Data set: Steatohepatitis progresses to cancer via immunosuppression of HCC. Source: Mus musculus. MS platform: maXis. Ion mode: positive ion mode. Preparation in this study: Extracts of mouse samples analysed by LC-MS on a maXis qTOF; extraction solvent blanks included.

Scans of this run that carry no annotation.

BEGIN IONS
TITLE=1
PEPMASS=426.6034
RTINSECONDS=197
84.083 105
116.069 85
167.073 116
168.075 97
169.064 127
200.073 86
221.026 94
236.033 86
301.058 193
302.068 109
325.008 99
325.064 136
346.070 221
361.084 190
370.075 215
376.079 219
406.090 999
407.093 243
415.098 92
416.102 120
424.277 92
424.716 160
END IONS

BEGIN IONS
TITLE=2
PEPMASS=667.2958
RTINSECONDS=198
261.121 317
279.115 476
293.098 219
305.096 236
309.121 291
313.113 313
321.143 630
337.118 313
353.110 806
369.145 214
378.155 193
418.169 304
494.190 532
526.215 999
527.217 403
617.263 283
647.269 266
649.296 343
664.310 219
665.280 244
665.351 334
667.293 433
END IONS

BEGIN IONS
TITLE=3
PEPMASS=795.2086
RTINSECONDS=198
120.080 25
167.067 38
313.102 21
325.066 34
336.158 21
361.071 24
369.133 21
521.102 25
551.116 54
569.113 36
715.316 23
735.197 36
759.181 32
760.193 32
777.204 179
778.203 90
791.438 24
792.212 54
792.708 79
793.184 25
793.391 29
795.211 999
END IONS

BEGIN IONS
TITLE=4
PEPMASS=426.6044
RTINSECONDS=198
86.097 232
167.068 683
216.031 147
230.033 141
236.034 141
249.042 133
263.034 307
269.033 144
284.043 163
301.060 362
301.094 138
312.074 133
316.057 183
325.056 290
336.065 155
340.064 174
361.074 196
384.062 144
406.092 999
407.092 274
411.039 152
415.095 365
END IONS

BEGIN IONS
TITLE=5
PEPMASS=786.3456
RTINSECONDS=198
136.075 214
159.092 435
188.072 532
205.100 359
236.027 161
237.123 234
257.162 161
265.118 274
273.116 326
285.057 181
288.154 157
290.146 250
301.118 266
306.140 999
318.136 173
384.153 222
402.174 177
523.638 205
576.294 161
582.246 294
606.259 242
786.349 882
END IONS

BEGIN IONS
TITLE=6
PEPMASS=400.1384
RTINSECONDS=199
130.089 121
158.075 96
167.071 117
179.031 194
182.048 109
203.069 102
266.107 137
284.063 243
285.065 114
285.102 99
313.070 329
339.083 94
339.120 122
343.083 213
354.140 121
367.081 298
368.079 112
373.092 94
385.090 171
398.150 226
398.257 124
400.135 999
END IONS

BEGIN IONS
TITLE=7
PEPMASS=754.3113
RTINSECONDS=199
166.087 193
169.060 86
181.084 84
206.088 79
309.120 101
310.125 91
326.191 75
337.118 417
338.118 251
354.154 101
369.140 86
471.753 82
555.147 103
593.216 75
699.647 80
699.735 89
722.280 190
723.290 82
750.360 82
751.733 77
751.885 82
754.312 999
END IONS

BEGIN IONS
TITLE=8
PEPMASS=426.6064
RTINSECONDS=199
86.097 178
146.069 113
167.067 354
180.100 498
203.071 120
237.152 149
248.031 166
303.173 313
304.181 123
331.072 159
332.079 108
346.072 137
394.040 123
406.091 999
406.183 135
407.084 193
409.182 128
419.214 161
424.164 149
424.235 195
424.253 234
424.716 120
END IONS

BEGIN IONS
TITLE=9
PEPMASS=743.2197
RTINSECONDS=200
137.059 294
179.071 298
294.050 116
307.059 133
309.073 125
321.071 146
325.072 298
337.069 178
361.072 127
367.087 127
379.078 241
391.083 512
409.093 244
557.144 221
587.161 238
605.161 190
653.173 118
677.184 149
725.217 175
726.215 170
741.353 108
743.219 999
END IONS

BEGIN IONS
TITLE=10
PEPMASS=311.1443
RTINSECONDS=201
105.070 85
119.086 122
135.068 105
149.135 110
159.058 91
173.080 79
203.109 110
208.097 139
224.042 105
227.060 88
232.114 133
239.143 133
259.138 99
274.201 85
279.159 82
295.165 102
299.167 85
301.117 133
304.194 102
308.112 116
308.192 96
311.148 999
END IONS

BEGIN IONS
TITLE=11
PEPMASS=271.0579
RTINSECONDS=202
84.082 83
86.097 61
121.082 61
121.101 91
134.059 69
138.085 71
145.047 76
161.019 66
164.056 64
165.132 88
169.058 69
188.071 69
204.982 64
211.040 69
213.106 179
230.030 76
234.151 76
249.092 76
250.050 81
256.138 115
262.135 81
271.060 999
END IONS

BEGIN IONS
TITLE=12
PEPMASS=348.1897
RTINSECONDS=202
110.071 83
116.067 83
192.133 138
207.071 88
207.136 104
217.038 143
268.197 138
282.907 86
286.191 428
288.202 93
299.136 127
304.200 529
307.128 112
310.086 174
317.162 83
323.187 91
328.177 96
329.125 114
333.198 86
335.274 86
346.227 91
348.187 999
END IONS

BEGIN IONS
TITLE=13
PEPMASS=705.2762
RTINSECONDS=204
126.020 134
147.078 137
215.137 186
224.105 176
226.110 157
304.133 183
403.098 137
437.208 166
443.158 278
461.171 584
462.180 166
476.121 140
560.212 150
571.204 150
578.227 137
579.213 284
591.331 157
616.237 193
695.219 144
703.306 180
703.392 173
705.273 999
END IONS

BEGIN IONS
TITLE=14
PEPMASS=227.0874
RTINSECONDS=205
85.055 57
85.067 57
107.050 68
109.101 51
135.114 53
137.060 64
143.995 47
145.931 55
160.991 74
162.060 66
182.120 49
185.065 57
186.017 70
186.143 51
191.133 102
192.085 64
197.129 49
203.207 55
205.090 60
210.156 64
220.131 60
227.086 999
END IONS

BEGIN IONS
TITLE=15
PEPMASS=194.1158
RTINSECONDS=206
117.088 124
135.031 116
146.098 120
146.971 77
162.037 101
169.084 77
170.969 85
174.076 135
185.086 93
191.021 43
194.114 999
END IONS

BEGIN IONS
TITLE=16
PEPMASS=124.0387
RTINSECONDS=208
80.052 106
101.032 81
113.961 112
124.041 999
END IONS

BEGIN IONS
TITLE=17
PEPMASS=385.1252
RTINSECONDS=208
107.049 103
121.065 169
149.059 168
150.063 67
161.097 70
180.087 72
220.131 999
221.135 112
227.084 105
229.151 64
237.157 812
238.160 79
246.164 118
296.077 67
338.076 66
338.195 75
347.189 78
355.212 66
383.160 91
383.195 97
383.220 148
385.123 653
END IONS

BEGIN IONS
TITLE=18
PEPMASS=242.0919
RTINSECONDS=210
87.103 50
128.938 47
136.957 81
137.004 59
137.059 217
151.034 56
152.080 42
155.026 48
160.988 114
161.094 50
172.070 44
180.089 45
183.148 44
193.016 47
197.008 66
209.000 48
213.084 44
219.057 123
229.047 56
229.084 69
238.034 102
242.093 999
END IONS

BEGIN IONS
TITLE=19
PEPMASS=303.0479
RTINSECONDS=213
86.096 15
110.061 17
124.074 15
152.094 27
153.020 23
161.123 17
166.078 28
171.032 29
173.028 23
181.061 17
203.034 38
229.075 16
250.127 15
251.154 15
257.046 29
258.049 19
260.062 20
285.042 17
286.041 24
286.107 17
301.069 177
303.048 999
END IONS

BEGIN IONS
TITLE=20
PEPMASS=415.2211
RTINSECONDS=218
137.057 108
149.062 48
180.077 27
220.129 123
237.158 166
250.141 201
267.170 140
297.068 64
413.119 669
413.244 44
415.222 999
END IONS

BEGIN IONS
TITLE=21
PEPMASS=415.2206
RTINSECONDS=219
86.098 80
116.073 59
122.040 57
137.060 142
179.036 70
217.078 58
220.131 441
221.133 76
237.158 372
238.158 112
250.144 256
267.169 137
268.172 87
297.075 147
325.109 77
377.271 62
395.165 124
413.068 59
413.120 724
413.215 100
413.261 92
415.221 999
END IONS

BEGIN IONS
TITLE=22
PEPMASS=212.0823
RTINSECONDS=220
82.979 74
102.970 47
106.039 50
121.060 45
149.063 66
158.058 57
162.124 41
163.104 50
165.152 63
166.077 32
179.147 137
183.086 50
187.002 77
188.019 45
193.152 57
194.101 52
201.091 38
203.073 54
203.120 72
205.014 106
209.118 61
212.081 999
END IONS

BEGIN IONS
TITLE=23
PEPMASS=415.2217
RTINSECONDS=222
137.058 153
145.029 217
147.042 112
149.061 162
159.095 91
177.055 999
178.057 123
218.051 84
220.075 76
220.131 254
237.158 585
238.167 73
241.078 76
250.143 212
251.150 91
267.169 128
283.056 109
382.100 76
413.082 73
413.118 425
413.207 809
415.219 739
END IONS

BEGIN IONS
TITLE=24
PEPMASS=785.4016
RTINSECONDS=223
96.899 67
116.071 64
132.084 586
133.086 81
213.127 107
238.130 67
284.141 73
288.138 289
351.157 82
387.203 216
388.214 102
407.200 117
413.130 82
438.208 75
529.296 81
545.280 119
546.292 68
573.285 456
574.283 120
698.368 60
783.359 93
785.401 999
END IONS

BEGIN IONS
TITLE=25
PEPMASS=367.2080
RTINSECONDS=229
86.097 143
109.071 139
121.093 179
130.052 216
153.053 168
156.073 274
163.109 176
195.149 172
196.111 121
213.119 132
241.161 128
242.149 157
260.079 150
267.787 146
287.058 165
311.201 135
316.209 124
348.200 267
351.046 201
351.087 567
365.196 282
367.206 999
END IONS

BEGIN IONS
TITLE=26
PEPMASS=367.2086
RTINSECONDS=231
83.088 213
95.060 209
131.087 252
149.101 238
176.067 155
202.145 160
219.064 213
219.172 179
238.071 257
248.082 194
257.057 155
277.052 194
287.058 209
299.188 160
308.689 170
325.215 155
351.086 276
357.200 165
358.729 218
365.161 204
365.211 204
367.207 999
END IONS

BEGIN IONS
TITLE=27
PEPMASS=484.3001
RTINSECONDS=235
109.105 76
110.072 71
156.075 74
166.083 62
170.084 52
172.111 46
189.126 49
216.075 49
299.113 85
299.197 55
301.152 77
303.096 57
343.071 47
349.141 145
390.238 49
468.278 66
481.367 70
482.010 75
482.151 84
482.252 118
482.284 84
484.300 999
END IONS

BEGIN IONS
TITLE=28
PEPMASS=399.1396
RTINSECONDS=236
147.122 107
171.113 73
187.073 75
276.106 66
276.169 94
283.048 117
305.092 73
313.076 75
317.060 92
326.650 105
337.077 100
346.191 76
363.161 64
371.149 66
377.212 80
380.244 66
381.306 78
383.192 68
397.204 98
397.250 126
397.297 133
399.143 999
END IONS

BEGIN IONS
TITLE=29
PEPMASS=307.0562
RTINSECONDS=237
81.070 116
81.087 143
83.089 120
86.096 213
95.086 225
137.059 105
145.040 105
147.120 155
156.063 135
169.065 139
201.786 128
223.129 135
225.046 135
255.189 120
267.029 116
282.172 120
287.170 194
288.176 116
291.192 205
305.153 147
305.227 151
307.055 999
END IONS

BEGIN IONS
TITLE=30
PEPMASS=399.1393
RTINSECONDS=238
121.091 68
124.073 99
133.064 71
177.122 110
228.095 68
233.065 95
240.129 73
243.060 68
251.062 75
271.047 77
278.147 92
313.072 106
317.068 82
336.698 93
344.205 79
360.160 75
367.074 110
381.306 81
382.709 77
397.118 73
397.231 180
399.138 999
END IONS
